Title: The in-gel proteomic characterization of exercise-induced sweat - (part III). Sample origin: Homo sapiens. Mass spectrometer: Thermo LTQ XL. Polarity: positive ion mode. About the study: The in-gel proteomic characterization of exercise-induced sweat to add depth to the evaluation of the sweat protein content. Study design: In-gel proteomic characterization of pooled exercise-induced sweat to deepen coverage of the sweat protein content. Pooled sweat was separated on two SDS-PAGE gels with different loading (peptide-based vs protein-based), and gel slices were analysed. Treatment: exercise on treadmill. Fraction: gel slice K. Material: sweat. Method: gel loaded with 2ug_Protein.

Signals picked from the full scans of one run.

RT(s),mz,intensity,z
794,576.885,9.2e3,-
801,662.855,4.0e4,-
801,814.793,1.7e4,-
801,820.809,1.4e4,-
801,588.854,1.4e4,-
801,428.916,1.1e4,-
801,718.812,1.1e4,-
801,1236.746,1.0e4,-
801,698.827,8.4e3,-
807,734.841,2.8e4,-
807,721.885,8.3e3,-
807,1336.744,7.0e3,-
815,598.866,3.8e4,-
815,724.830,1.6e4,-
815,709.813,1.2e4,-
815,580.862,9.3e3,-
819,684.837,3.3e4,-
819,564.891,2.2e4,-
819,612.872,1.1e4,-
819,814.842,1.0e4,-
819,614.838,9.1e3,-
819,530.855,7.8e3,-
819,812.818,7.7e3,-
827,856.825,9.5e3,-
833,657.899,3.0e4,-
833,432.892,1.7e4,-
833,666.833,1.6e4,-
833,563.914,1.4e4,-
833,894.806,9.6e3,-
833,626.842,7.8e3,-
839,796.848,1.3e4,-
839,578.880,8.3e3,-
839,440.910,8.1e3,-
846,372.317,1.1e4,-
846,578.123,9.6e3,-
846,860.806,9.6e3,-
846,638.859,9.3e3,-
846,447.115,9.1e3,-
853,982.764,1.5e4,-
853,1084.330,1.0e4,-
853,490.888,6.3e3,-
861,660.874,3.0e4,-
861,722.851,2.3e4,-
861,381.682,1.1e4,-
868,560.869,3.1e4,-
868,367.683,2.8e4,2
868,430.912,2.7e4,-
868,832.820,1.6e4,-
868,577.124,1.4e4,-
868,489.053,1.2e4,-
876,718.394,4.6e4,1
876,370.692,2.2e4,2
876,572.862,1.6e4,-
876,617.907,1.2e4,-
876,566.886,1.2e4,-
876,720.369,8.2e3,-
876,834.365,6.4e3,-
884,740.376,2.7e4,-
884,360.689,2.0e4,-
884,734.359,1.3e4,-
892,378.674,1.1e4,-
896,696.847,1.5e4,-
896,568.355,1.2e4,-
896,568.869,1.1e4,-
911,576.842,1.1e4,-
911,540.869,9.5e3,-
911,562.973,8.8e3,-
911,544.892,6.1e3,-
915,710.378,8.8e3,-
915,352.942,7.2e3,-
915,394.904,5.9e3,-
920,471.942,1.1e4,-
925,688.396,1.8e4,-
925,564.967,5.4e3,-
928,373.079,8.5e3,-
928,708.837,7.9e3,-
938,431.083,1.6e4,-
938,392.907,9.2e3,-
938,578.124,7.5e3,-
938,373.097,7.1e3,-
945,519.136,1.2e4,-
945,440.867,8.0e3,-
945,558.959,6.6e3,-
951,698.948,5.6e3,-
959,758.400,3.3e4,2
964,424.895,3.2e4,-
964,361.024,1.4e4,-
964,428.994,1.1e4,-
964,464.887,7.3e3,-
972,1158.495,5.4e4,-
972,779.993,2.8e4,-
972,1158.998,2.6e4,-
972,1168.985,2.5e4,2
972,787.320,1.5e4,-
972,421.000,1.0e4,-
980,879.414,2.0e4,-
980,735.361,1.0e4,-
988,751.441,5.3e4,1
995,1180.478,2.4e4,-
995,773.423,2.1e4,-
995,373.280,2.0e4,-
995,772.415,1.8e4,-
995,767.405,1.8e4,-
995,454.899,1.1e4,-
995,550.295,7.3e3,-
1002,638.416,3.4e4,-
1002,788.380,2.8e4,-
1002,652.403,2.7e4,-
1002,888.383,2.4e4,-
1002,766.396,2.1e4,-
1002,774.390,1.9e4,-
1010,866.402,2.1e4,-
1010,703.345,2.0e4,-
1010,837.342,1.7e4,-
1010,675.260,1.4e4,-
1010,668.377,1.4e4,-
1010,790.256,1.3e4,-
1017,903.245,2.9e4,1
1017,674.289,1.9e4,-
1017,654.281,1.2e4,-
1024,616.464,3.4e4,-
1024,582.284,2.4e4,-
1024,695.266,1.7e4,-
1024,365.233,1.3e4,-
1024,486.363,1.2e4,-
1024,791.255,1.2e4,-
1031,702.371,3.8e4,-
1031,809.260,2.7e4,-
1031,635.273,1.6e4,-
1031,815.362,1.5e4,-
1031,637.252,1.1e4,-
1038,723.350,3.8e4,1
1038,653.278,3.4e4,-
1038,717.333,2.0e4,-
1038,383.238,1.5e4,-
1038,831.324,1.4e4,-
1046,789.253,2.8e4,-
1046,668.271,2.2e4,-
1046,590.266,1.5e4,-
1046,416.034,1.5e4,-
1046,705.220,1.3e4,-
1053,539.285,3.6e4,-
1053,780.318,2.3e4,-
1053,817.338,1.9e4,-
1053,561.267,1.4e4,-
1053,519.137,1.4e4,-
1053,442.905,1.2e4,-
1053,372.099,1.1e4,-
1053,731.262,1.1e4,-
1060,939.217,2.2e4,-
1060,759.340,2.1e4,-
1060,777.352,1.7e4,-
1060,581.273,1.1e4,-
1060,1003.416,1.0e4,-
1060,751.336,9.1e3,-
1068,553.273,3.8e4,-
1068,1219.529,2.5e4,1
1068,506.263,2.1e4,-
1068,780.873,1.7e4,-
1068,611.254,1.5e4,-
1068,625.322,1.3e4,-
1068,621.257,1.2e4,-
1068,733.305,9.2e3,-
1075,599.777,5.6e4,-
1075,883.388,4.2e4,-
1075,443.752,3.0e4,-
1075,689.249,2.9e4,-
1075,491.221,1.9e4,-
1075,367.208,1.3e4,-
1075,778.369,1.3e4,-
1075,368.192,1.3e4,-
1075,477.278,1.0e4,-
1075,602.233,8.8e3,-
1083,672.365,3.4e4,-
1083,569.247,3.1e4,-
1083,655.280,2.5e4,-
1083,803.242,2.3e4,-
1083,796.355,2.2e4,-
1083,558.322,1.8e4,-
1083,691.378,1.6e4,-
1083,605.225,1.1e4,-
1090,667.267,6.4e4,-
1090,758.336,5.5e4,-
1090,981.435,5.2e4,-
1090,645.329,3.2e4,-
1090,749.266,2.9e4,-
1090,908.473,2.6e4,-
1090,431.259,2.5e4,-
1090,580.251,2.2e4,-
1090,401.269,1.3e4,-
1098,603.254,5.9e4,-
1098,508.345,1.9e4,-
1098,783.351,1.1e4,-
1098,847.386,1.1e4,-
1105,610.266,2.1e4,2
1105,515.351,2.0e4,-
1105,530.327,1.5e4,-
1105,618.249,1.1e4,-
1105,423.259,1.0e4,-
1105,371.674,9.5e3,-
1105,519.298,9.4e3,-
1105,446.118,8.7e3,-
1112,639.311,2.1e4,-
1112,781.418,1.9e4,-
1112,781.353,1.3e4,-
1112,570.250,9.4e3,-
1112,462.228,7.6e3,-
1119,714.332,3.4e4,-
1119,722.323,2.4e4,-
1119,802.392,1.9e4,-
1119,764.323,1.8e4,-
1119,774.430,1.1e4,-
1119,373.279,1.0e4,-
1119,489.053,9.0e3,-
1127,720.349,4.2e4,-
1127,751.335,1.4e4,-
1134,385.218,3.6e4,-
1134,590.356,1.2e4,-
1134,782.358,1.0e4,-
1141,700.343,4.1e4,-
1141,502.321,2.1e4,-
1149,389.238,2.5e4,-
1155,1197.545,5.9e4,1
1155,827.369,3.7e4,-
1155,908.449,3.3e4,-
1158,438.160,6.4e4,-
1158,603.216,6.2e4,-
1158,1141.505,6.1e4,-
1158,780.411,6.0e4,-
1158,448.215,5.9e4,2
1158,616.712,5.8e4,-
1158,602.212,5.3e4,-
1158,491.730,5.1e4,-
1158,556.771,5.0e4,-
1158,610.697,4.9e4,-
1158,1158.491,4.5e4,2
1158,381.139,4.5e4,-
1158,639.327,3.9e4,-
1158,1162.989,3.9e4,-
1158,640.291,3.4e4,-
1158,374.239,3.3e4,-
1158,1184.448,3.2e4,-
1158,491.239,3.1e4,-
1158,685.360,3.1e4,-
1158,356.228,2.7e4,-
1158,379.194,2.5e4,-
1158,701.316,2.4e4,-
1158,563.174,2.1e4,-
1162,613.707,6.3e4,-
1162,589.353,4.9e4,-
1162,942.374,3.9e4,-
1162,597.724,3.8e4,-
1162,453.123,3.5e4,-
1162,527.208,3.4e4,-
1162,648.311,3.0e4,-
1162,598.243,2.8e4,-
1162,474.212,2.5e4,-
1162,802.368,2.4e4,-
1162,1148.503,2.2e4,-
1162,541.259,2.1e4,-
1168,473.197,5.6e4,-
1168,482.744,4.9e4,-
1168,1190.433,4.0e4,-
1168,609.206,3.7e4,-
1168,434.218,3.4e4,-
1168,502.196,3.0e4,-
1168,608.217,3.0e4,-
1168,566.216,3.0e4,-
1168,578.250,2.9e4,-
1168,1169.984,2.8e4,-
1168,580.199,2.2e4,-
1168,944.443,1.7e4,-
1168,474.327,1.4e4,-
1175,588.369,4.5e4,-
1175,765.359,3.0e4,-
1175,873.406,2.1e4,-
1182,371.314,2.3e4,-
1182,430.086,2.2e4,-
1189,660.293,3.1e4,-
1189,731.331,3.1e4,-
1189,472.274,3.0e4,-
1197,684.974,3.9e4,-
1197,1076.968,3.1e4,-
1197,709.349,2.4e4,-
1197,431.084,1.7e4,-
1205,868.327,1.5e4,-
1227,714.331,2.5e4,-
1227,639.309,8.4e3,-
1240,533.068,8.6e3,-
1247,1167.000,3.3e4,-
1247,892.485,3.2e4,-
1247,518.220,3.1e4,-
1247,531.091,3.1e4,-
1247,589.256,2.7e4,-
1254,656.301,4.5e4,-
1254,710.332,2.7e4,-
1254,905.367,2.6e4,-
1254,1174.505,2.5e4,-
1254,784.338,1.4e4,-
1254,848.351,1.3e4,-
1262,596.274,2.4e4,-
1270,708.973,1.5e4,-
1270,665.274,1.3e4,-
1277,771.396,6.3e4,-
1277,590.745,2.6e4,-
1277,509.109,2.0e4,-
1277,616.960,1.6e4,-
1284,487.003,6.1e4,-
1284,486.041,2.7e4,-
1284,1166.511,2.3e4,-
1284,956.464,2.0e4,-
1284,579.014,1.8e4,-
1284,475.978,1.5e4,-
1284,500.997,1.4e4,-
1284,495.950,8.1e3,-
1292,847.347,6.6e4,-
1292,656.048,5.9e4,-
1292,502.967,3.4e4,-
1292,427.005,2.4e4,-
1292,476.972,2.2e4,-
1292,556.968,1.9e4,-
1292,444.073,1.7e4,-
1292,614.023,1.1e4,-
1307,485.069,4.9e4,-
1311,991.083,6.2e4,-
1311,463.087,4.5e4,-
1316,486.061,5.5e4,-
1316,1024.444,5.4e4,-
1316,906.085,2.7e4,-
1316,508.985,2.7e4,-
1316,1341.066,2.6e4,-
1320,674.970,6.0e4,-
1320,464.079,5.8e4,-
1320,791.675,5.1e4,3
1332,1000.526,5.1e4,-
1332,475.978,4.1e4,-
1332,657.359,3.9e4,-
1339,437.052,6.0e4,-
1339,926.097,2.4e4,-
1347,907.059,5.4e4,-
1347,906.032,4.9e4,-
1347,916.030,3.7e4,-
1347,473.088,3.7e4,-
1347,921.049,3.2e4,-
1347,502.968,3.1e4,-
1347,1308.127,2.1e4,-
1355,1173.002,5.6e4,-
1355,882.133,4.5e4,-
1355,1235.512,4.5e4,-
1355,467.970,3.9e4,-
1355,885.023,3.7e4,-
1355,421.039,3.3e4,-
1355,919.024,3.3e4,-
1363,457.055,6.0e4,-
1363,383.006,5.9e4,-
1363,425.048,5.7e4,-
1363,860.393,5.6e4,-
1363,488.979,4.2e4,-
1363,1333.184,4.1e4,-
1363,904.115,3.8e4,-
1363,1261.159,3.6e4,1
1363,505.896,3.5e4,-
1363,925.016,2.9e4,-
1363,506.047,2.4e4,-
1363,999.065,2.2e4,-
1370,903.013,6.4e4,-
1370,427.005,4.5e4,-
1370,521.999,4.1e4,-
1370,911.028,3.2e4,-
1370,933.000,3.2e4,-
1370,1339.083,2.8e4,-
1370,650.056,2.6e4,-
1370,939.082,2.2e4,-
1370,357.065,2.0e4,-
1378,485.980,6.0e4,-
1378,476.972,4.7e4,-
1378,1307.122,4.7e4,-
1378,469.974,4.6e4,-
1378,543.323,4.4e4,-
1378,1331.189,3.6e4,-
1378,1698.237,3.4e4,-
1378,1337.084,3.1e4,-
1378,560.063,3.0e4,-
1378,466.970,1.8e4,-
1385,464.974,5.6e4,-
1385,399.233,3.0e4,-
1385,1338.134,2.2e4,-
1385,786.338,2.1e4,-
1385,924.024,1.9e4,-
1392,567.739,6.5e4,-
1392,931.003,5.0e4,-
1392,1133.496,4.8e4,-
1392,440.031,4.7e4,-
1392,942.051,4.0e4,-
1392,646.804,3.3e4,-
1392,1335.081,3.1e4,-
1392,977.025,2.6e4,-
1392,632.287,2.5e4,-
1392,545.106,2.1e4,-
1392,360.026,1.4e4,-
